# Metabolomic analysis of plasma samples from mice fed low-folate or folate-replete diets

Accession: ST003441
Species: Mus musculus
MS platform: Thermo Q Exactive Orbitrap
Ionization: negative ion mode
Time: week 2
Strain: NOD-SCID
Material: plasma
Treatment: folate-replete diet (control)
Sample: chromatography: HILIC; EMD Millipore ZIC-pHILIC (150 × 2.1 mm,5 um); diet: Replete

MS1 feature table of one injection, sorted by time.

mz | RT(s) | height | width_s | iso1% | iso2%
203.998 | 226 | 1.5e5 | 13 | - | -
227.998 | 226 | 7.9e4 | 12 | - | -
227.141 | 226 | 3.5e4 | 39 | - | -
203.003 | 228 | 1.1e5 | 11 | - | -
233.013 | 228 | 3.8e4 | 13 | - | -
429.081 | 229 | 1.4e5 | 32 | - | -
159.067 | 229 | 4.1e4 | 106 | - | -
138.056 | 230 | 3.8e4 | 35 | - | -
335.136 | 231 | 1.5e5 | 35 | - | -
210.045 | 231 | 4.5e4 | 19 | - | -
283.083 | 232 | 9.7e4 | 24 | - | -
220.066 | 234 | 4.7e4 | 26 | - | -
200.003 | 235 | 7.4e4 | 12 | - | -
243.124 | 235 | 5.1e4 | 39 | - | -
238.022 | 235 | 4.6e4 | 15 | - | -
79.957 | 236 | 1.5e5 | 8 | - | -
400.210 | 236 | 7.0e4 | 51 | - | -
202.019 | 236 | 6.8e4 | 12 | - | -
257.140 | 236 | 3.6e4 | 55 | - | -
229.120 | 237 | 1.6e5 | 33 | - | -
251.079 | 237 | 3.9e4 | 19 | - | -
158.062 | 240 | 4.5e4 | 25 | - | -
371.067 | 240 | 4.5e4 | 101 | - | -
229.145 | 240 | 3.6e4 | 63 | - | -
125.900 | 242 | 1.2e5 | 7 | - | -
257.925 | 242 | 6.8e4 | 165 | - | -
613.222 | 242 | 5.5e4 | 14 | - | -
775.686 | 242 | 4.0e4 | 18 | - | -
213.002 | 243 | 1.5e5 | 14 | - | -
132.045 | 243 | 1.2e5 | 13 | - | -
423.091 | 243 | 1.2e5 | 12 | - | -
463.946 | 243 | 9.3e4 | 11 | - | -
252.088 | 243 | 5.7e4 | 24 | - | -
385.969 | 243 | 5.5e4 | 11 | - | -
186.057 | 243 | 3.4e4 | 6 | - | -
446.995 | 244 | 1.1e5 | 9 | 20 | -
559.120 | 244 | 4.1e4 | 7 | - | -
94.069 | 244 | 3.7e4 | 23 | - | -
79.957 | 245 | 3.4e5 | 13 | - | -
233.985 | 245 | 1.6e5 | 14 | - | -
